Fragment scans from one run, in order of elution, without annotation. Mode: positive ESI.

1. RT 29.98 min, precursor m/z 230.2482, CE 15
64.9791 39
77.0424 25
88.9184 25
98.9617 37
116.0598 37
121.1001 28
128.0590 51
129.1496 27
141.0672 56
142.9498 61
144.0795 32
145.1011 31
157.0925 58
157.1956 32
158.0935 54
161.0841 63
169.0612 63
171.1189 31
173.0197 51
178.0605 46
186.0840 34
186.0932 46
187.1115 41
189.0738 29
196.0898 80
202.0730 41
202.1249 47
203.1380 29
216.1329 34
217.1418 25
218.1175 100

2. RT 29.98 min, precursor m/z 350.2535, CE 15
59.0304 14
61.0111 4
61.0301 5
62.9904 3
75.0262 6
87.0263 5
87.0305 3
87.0629 100
88.0647 7
89.0424 14
89.0610 5
91.0217 17
91.0558 4
96.0845 4
106.0728 4
107.0562 3
115.0212 3
115.0586 25
115.0941 87
116.0557 3
116.0620 3
116.0904 3
116.0975 15
117.0738 9
118.0916 4
133.1038 7
143.0900 36
171.1194 23
171.1237 11
172.1167 3
213.1339 3
241.1976 3
245.0961 3
309.1171 3
322.2201 3
350.2557 6

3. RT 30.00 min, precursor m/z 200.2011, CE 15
115.0563 37
118.0744 88
128.0631 47
129.0711 67
146.8965 29
155.0820 55
165.7941 39
170.1057 59
200.2028 100

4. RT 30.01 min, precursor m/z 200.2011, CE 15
127.0962 21
133.1036 35
142.0817 54
143.0862 89
152.0631 61
157.9016 58
184.0367 21
200.1999 100

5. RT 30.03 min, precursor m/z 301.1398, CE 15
91.0290 3
95.0058 4
97.1019 3
107.0874 6
123.0815 3
143.0875 6
161.1319 8
167.0748 4
178.9655 9
183.1755 18
187.1295 3
194.9359 7
199.1659 3
201.0761 5
211.0583 7
212.2364 11
218.1563 4
240.2322 100
240.7500 3
241.2352 25
241.7781 6
242.0606 4
245.1192 19
272.0331 4
272.1296 5
283.2627 5
286.0565 4
288.0389 8

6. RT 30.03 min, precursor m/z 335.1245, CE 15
91.0538 12
93.0689 6
102.9818 10
108.0884 17
123.0792 11
145.1052 7
149.0270 9
154.1182 7
155.0903 22
165.1371 8
174.0884 9
177.1232 6
197.1237 6
216.9473 9
221.1005 7
241.1544 11
241.2741 20
249.1929 7
276.1508 8
286.9501 7
298.0850 6
301.2165 13
311.2016 8
317.2881 7
335.1245 100

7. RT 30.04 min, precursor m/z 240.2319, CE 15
96.0720 62
130.0730 42
137.0559 53
143.0467 33
148.9183 42
156.0934 77
159.0713 71
172.0895 95
194.0885 33
197.0891 53
211.1119 51
240.2319 100

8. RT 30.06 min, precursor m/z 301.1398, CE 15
81.0684 16
91.0537 12
95.0847 16
115.0705 24
117.0542 11
119.0851 23
130.0655 16
133.1010 14
134.0596 36
142.9674 11
155.0845 15
186.0906 15
192.0957 26
198.1499 12
203.1079 11
212.2378 68
224.9174 9
225.1287 28
240.2296 100
240.2346 73
241.2230 12
241.2359 47
242.0003 13
243.1711 28
245.1682 12
252.3080 12
252.9487 40
257.1068 9
265.1901 18
268.9769 19
272.0359 14
272.1431 12
273.1306 21
286.0540 12
287.0612 19
293.1602 19

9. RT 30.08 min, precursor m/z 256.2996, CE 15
80.0581 1
107.1357 2
108.0868 2
109.1014 2
115.0518 1
128.0652 1
135.0437 1
149.1328 2
156.0932 1
163.0433 3
175.1159 1
178.7867 1
184.1097 2
191.0031 1
193.0153 2
198.1438 1
203.0425 1
204.2340 1
211.8310 1
230.1941 1
230.1998 2
233.9214 1
239.0851 1
241.0950 1
241.2052 1
244.1791 2
256.3000 100

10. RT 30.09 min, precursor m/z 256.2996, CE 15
60.0809 2
67.0571 1
82.0715 2
106.9999 2
109.1037 1
110.1058 1
119.0847 3
121.1001 3
122.0696 2
128.0639 1
129.0677 1
135.0907 1
142.0932 1
145.1049 3
149.1317 1
152.0636 1
153.0679 2
155.0829 2
156.0759 1
159.1206 1
164.1635 3
164.9852 4
170.9427 3
180.1550 5
183.0858 1
184.0361 1
191.0029 2
199.1456 1
210.1808 1
225.1260 2
229.0216 1
229.1174 2
229.1266 3
256.3001 100

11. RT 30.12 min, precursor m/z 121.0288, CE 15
93.0351 100

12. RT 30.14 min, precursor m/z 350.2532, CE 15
59.0321 14
61.0115 5
70.8898 6
77.0073 5
87.0266 8
87.0639 84
88.0671 5
89.0428 14
89.0603 3
90.0430 4
91.0213 17
92.8610 3
101.9162 4
105.0735 7
109.1242 4
115.0573 28
115.0946 100
116.0963 19
117.0743 4
117.0917 6
133.1060 4
142.1792 4
143.0903 15
155.0720 5
157.1130 5
171.1187 37
171.1241 11
181.8854 4
217.8745 3
257.7449 5
266.3268 4
280.1998 4
289.1379 3
289.2161 4
331.2332 4
350.2499 10

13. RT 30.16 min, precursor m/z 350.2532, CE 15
59.0308 21
85.0095 5
87.0628 92
88.0641 6
89.0380 6
89.0430 7
89.0588 7
89.0664 3
91.0212 15
92.0249 3
97.0309 4
102.0068 4
105.0740 4
106.0378 3
109.0307 3
114.0440 3
115.0542 3
115.0594 13
115.0943 100
116.0889 4
116.0948 4
117.0662 3
117.0740 3
123.0827 3
123.1217 4
133.1044 5
143.0546 3
143.0882 43
144.0876 3
144.1261 3
159.1216 3
171.1205 47
221.0872 6
261.2200 3
286.2000 4
350.2544 6

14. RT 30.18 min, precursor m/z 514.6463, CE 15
81.0689 19
114.0390 21
136.0610 100
140.9544 19
205.0965 37
212.2411 19
226.8510 22
243.1012 19
261.1126 19
267.2162 21
274.9236 22
274.9309 24
298.9302 22
300.8835 62
303.0893 20
312.0567 21
314.7967 20
315.9387 21
318.8989 22
325.3165 19
331.9831 31
332.1343 22
347.1596 37
357.9388 22
376.9554 27
388.0394 36
396.9054 27
423.4736 29
451.9873 24
455.1570 24
461.0735 21
463.0301 22
469.3221 20
471.4639 21
501.2317 37
506.9422 34

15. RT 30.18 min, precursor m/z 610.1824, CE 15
136.0607 11
147.0648 28
184.0736 14
184.1222 12
199.1314 9
207.0326 21
221.0829 51
221.1361 10
250.9682 9
261.1293 10
266.2133 11
266.9956 87
268.0002 20
268.0056 12
269.9988 11
281.0487 70
282.0497 30
283.0473 14
300.0710 13
326.9645 11
341.0171 13
355.0645 100
355.0732 86
356.0681 45
357.0645 20
364.8674 11
395.3755 13
400.9791 23
437.2061 10
485.6722 9
513.3654 13
535.9771 15
537.7087 9
559.3497 12
573.3771 14
610.1865 13

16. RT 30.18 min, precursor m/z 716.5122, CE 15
77.0405 25
86.0963 29
89.0575 38
97.0986 28
101.0602 62
117.0695 30
132.0492 53
134.1598 29
136.0624 54
185.1347 31
212.0788 29
239.1055 36
284.2714 24
291.2180 38
354.1676 32
357.2096 28
397.0490 31
422.0678 27
447.2746 28
449.4823 29
503.8056 27
535.7913 49
538.5037 38
545.6072 31
549.1201 23
551.3090 46
576.5090 28
601.8232 25
611.2946 29
648.5400 29
664.2211 24
681.3891 27
701.2768 38
702.3334 31
707.8023 33
716.5110 100

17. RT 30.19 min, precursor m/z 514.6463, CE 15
102.0361 35
114.0379 37
136.0633 85
151.0754 30
156.1025 31
163.1098 33
192.1988 36
220.9151 32
220.9215 31
229.0943 53
232.0833 57
242.0431 33
266.2125 65
270.2186 31
275.2164 64
300.8840 93
306.8718 35
312.0577 31
314.7958 39
316.9382 66
331.9840 68
332.1423 64
333.9413 45
338.0277 61
343.0062 66
376.9489 50
377.2184 49
399.0144 100
405.1180 44
422.4677 61
422.4761 52
423.4745 57
433.9794 77
449.7888 30
451.9971 30
496.3550 82

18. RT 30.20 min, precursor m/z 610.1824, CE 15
147.0636 19
149.0427 7
166.1607 7
208.0307 8
221.0820 22
221.0878 38
232.2010 7
265.0133 10
266.9965 21
267.0047 11
267.9970 26
269.0009 6
281.0471 24
281.0559 9
282.0574 6
285.0082 8
323.0052 10
326.9624 12
339.0366 9
344.9808 8
355.0668 100
355.0772 13
356.0667 22
356.0791 10
357.0658 15
357.0730 9
385.9579 7
400.9815 21
401.9774 9
437.1712 7
478.0676 7
491.0641 6
560.2535 9
578.3489 9
591.5943 9
610.1790 6

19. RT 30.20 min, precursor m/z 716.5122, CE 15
79.0564 36
89.0614 41
94.0762 47
101.0601 51
119.0836 71
136.0629 56
147.0814 69
151.1106 78
155.1065 38
169.0545 50
175.1501 72
187.1326 41
211.1183 46
224.0217 68
237.0819 87
248.0514 35
282.8428 58
287.1346 37
290.1139 68
296.9811 56
304.1938 50
378.8991 100
403.8412 62
523.3356 47
533.2735 81
544.3573 38
565.5095 59
570.2401 47
575.5042 76
586.1147 78
639.0105 38
659.2461 76
670.5310 47
678.8285 36
699.4867 42
716.5135 78

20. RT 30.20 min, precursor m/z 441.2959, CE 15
96.0869 21
130.0799 15
131.0825 19
133.1010 12
134.0958 21
142.0867 33
149.0462 17
153.0917 19
179.0801 15
181.1038 33
187.0100 27
199.1129 25
202.0690 24
205.0829 26
225.1254 17
231.0767 19
240.2628 18
240.2693 28
294.2779 12
295.1931 18
296.1917 34
309.1234 18
315.1468 14
322.3064 18
322.3147 28
329.1022 18
335.2282 17
338.3044 13
341.3080 10
343.2671 19
381.2119 25
409.3272 21
411.2288 39
422.0759 12
441.2918 100
441.3000 56

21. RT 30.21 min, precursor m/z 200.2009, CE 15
84.9378 25
102.0912 9
107.0836 9
113.1530 13
119.0882 7
131.0866 9
141.0712 7
141.0770 11
155.0839 7
166.8573 8
184.1251 19
196.9140 21
200.1999 100

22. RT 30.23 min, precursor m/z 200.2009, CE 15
77.0371 15
102.0916 10
115.0565 10
116.1039 11
117.0701 32
128.0634 27
128.1068 32
129.0654 13
155.0866 12
159.1151 18
169.1064 27
187.0705 14
200.2019 100

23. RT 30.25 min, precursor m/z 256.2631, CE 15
69.9892 23
81.0331 14
81.0702 22
102.0929 14
105.0702 20
110.9132 27
110.9610 18
116.0572 16
116.1068 13
117.0696 22
117.0743 13
129.0708 27
145.0997 16
153.1297 18
157.1006 39
166.0874 14
170.0995 12
171.1040 13
171.1183 13
175.0578 15
178.7873 21
185.0962 26
186.0998 17
187.1110 13
188.0814 13
193.0858 24
194.0144 12
199.1449 26
208.0535 13
213.1613 25
232.9409 18
236.8751 19
240.2668 17
241.1544 24
256.2597 27
256.2663 100

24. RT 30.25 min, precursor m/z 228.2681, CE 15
91.0562 83
115.0518 41
128.0627 93
132.0560 100
135.0802 52
141.0712 29
143.0823 37
164.1575 48
171.1188 60
185.0330 27
186.1233 28
189.2121 33
215.0931 39
228.2689 43

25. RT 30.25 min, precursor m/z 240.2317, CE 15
95.0858 29
97.0652 29
109.1034 65
128.0624 95
132.9398 45
153.0683 31
155.0485 88
157.1005 27
165.0701 76
166.0734 51
166.0812 67
172.0998 27
178.8418 25
181.0020 54
185.0429 43
209.1906 49
211.0594 32
225.1320 54
240.2347 100

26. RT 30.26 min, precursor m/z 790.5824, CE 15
97.0664 23
115.0541 21
117.0924 37
126.9003 29
136.0799 21
175.1351 22
184.0718 25
186.0876 25
216.0630 24
270.3191 34
293.2176 44
300.8753 22
312.0448 42
316.8094 22
316.9396 25
329.4071 25
330.0585 26
339.2741 27
343.2039 24
348.9102 29
359.1592 23
448.3806 34
461.0704 41
503.2807 22
529.4202 35
632.3764 25
647.1274 42
655.9654 30
685.3079 21
736.9653 35
743.6407 28
764.4481 22
773.5660 100
774.5726 26
775.0714 38
790.5913 91

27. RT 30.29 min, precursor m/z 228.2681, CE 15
107.0949 52
111.0918 64
115.0526 100
116.0567 29
116.0620 59
120.0344 39
133.0652 55
135.0648 37
142.0789 25
147.0441 70
147.0789 36
150.9386 41
153.9385 34
159.0755 39
173.0409 34
173.0613 25
173.0959 95
175.1520 32
179.0594 50
184.0896 57
185.1081 32
201.0725 34

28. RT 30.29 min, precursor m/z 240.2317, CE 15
69.0695 9
105.0690 39
109.1037 14
136.0853 41
139.0557 17
141.0690 9
153.0700 9
155.0883 14
156.0918 11
165.0695 10
171.1063 10
179.0859 14
182.0993 16
184.0302 11
185.0991 34
191.0032 12
195.0774 19
214.1271 12
225.0349 11
227.2038 16
240.2313 100

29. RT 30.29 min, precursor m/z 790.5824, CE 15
83.0863 39
97.0663 28
136.0619 19
178.9993 25
214.0665 24
224.1951 25
226.1153 31
261.1509 25
312.0582 27
324.1729 21
341.0876 20
355.2277 43
357.9455 30
441.1976 31
456.2452 18
461.0675 36
464.4091 19
467.2666 34
500.9718 35
503.5788 25
531.9493 23
551.4890 34
552.3193 22
565.2614 19
575.5096 34
617.2889 33
634.0224 41
639.0049 25
639.3199 19
682.9441 25
746.2662 36
774.0579 35
774.5602 23
776.0799 20
777.8950 30
790.5812 100

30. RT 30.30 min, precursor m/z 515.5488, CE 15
136.0625 7
240.2681 4
258.2785 100
259.2824 24
300.8851 2

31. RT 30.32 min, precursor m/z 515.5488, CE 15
136.0641 9
240.2676 2
258.2781 100
259.2828 23
261.1208 3
300.8840 3
321.0851 3
515.5435 4

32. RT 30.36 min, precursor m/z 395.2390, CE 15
78.0372 24
82.0850 27
95.0869 33
106.0705 40
116.9656 34
119.0862 45
134.0938 31
136.0601 86
137.0211 51
157.1058 22
162.1382 78
163.0232 23
218.0368 23
220.9151 29
231.8181 39
234.9899 40
250.1541 56
257.2209 48
261.1259 26
269.0995 35
278.9729 36
282.8748 86
295.1217 23
300.1439 37
300.8885 26
301.1482 26
313.9760 24
322.2475 26
323.2580 37
333.1418 42
349.2393 100
360.9452 34
365.2730 76
381.0659 74
381.2827 30
395.2372 74

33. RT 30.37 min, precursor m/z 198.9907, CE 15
50.0650 51
57.0532 57
57.9557 52
58.0017 49
59.0087 60
59.9925 49
62.0383 53
71.9945 49
84.9116 50
89.1189 57
91.0948 54
95.0592 79
96.9522 59
102.0179 71
104.9050 57
113.1194 62
113.9969 67
114.0623 60
115.0805 53
116.0920 69
124.1153 54
125.0824 49
139.9684 48
141.9207 77
143.8819 58
145.1379 100
146.1448 57
148.8078 84
151.1003 55
153.8849 49
159.0916 52
163.1426 50
166.1579 49
181.8789 49
185.9475 78
189.2138 52

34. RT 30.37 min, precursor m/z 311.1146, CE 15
91.0537 26
99.0095 24
101.1389 27
102.0378 21
105.0707 33
107.0461 20
123.9619 17
135.0592 45
135.1183 29
138.0940 14
149.1317 41
156.0883 15
176.9890 22
186.1301 24
192.9769 25
202.9474 58
203.8967 16
206.0250 20
211.1501 54
222.9304 40
223.1011 23
234.9385 45
248.9814 20
257.0129 21
269.1775 31
275.1647 21
282.0419 20
292.0717 100
304.2281 35

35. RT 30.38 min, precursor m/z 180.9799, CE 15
70.9740 55
105.0310 56
141.0971 81
153.0673 48
163.0346 72
163.0399 100
179.0815 48

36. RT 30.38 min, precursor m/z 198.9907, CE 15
134.4838 73
136.5166 59
138.9813 71
151.2180 67
154.0773 100

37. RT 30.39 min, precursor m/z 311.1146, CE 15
97.0653 100
99.0078 23
101.0225 26
107.0480 26
132.0566 26
135.0421 23
135.1152 22
170.9953 20
175.1472 37
176.9048 34
184.0918 69
186.9113 43
195.0129 33
229.1237 17
240.2293 17
250.9967 44
255.1376 44
261.9293 19
266.9948 37
269.2608 33
272.2017 44
281.0492 28
283.0324 22
294.1858 16
296.3284 19

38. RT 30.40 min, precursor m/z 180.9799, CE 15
120.0203 40
133.0527 36
152.0602 100
157.1062 40
162.9548 79
165.0700 75
165.0750 14
166.0621 60
166.0791 55
168.0566 100

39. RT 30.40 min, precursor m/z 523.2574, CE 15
95.0500 4
98.0025 2
98.9851 9
102.0375 3
112.0768 9
113.0612 2
114.0384 12
124.0756 8
158.0291 2
164.0489 2
165.0320 5
166.0864 14
175.0539 3
192.0422 88
193.0470 4
210.0505 5
210.0552 3
222.0472 3
222.0524 13
243.1139 6
243.1192 4
264.0624 92
265.0664 9
323.0831 15
324.0875 4
341.0928 100
342.0944 12
343.0865 8
343.0987 2

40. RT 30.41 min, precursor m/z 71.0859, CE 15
54.4379 73
58.4231 100

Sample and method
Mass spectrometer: Waters SYNAPT G2-S
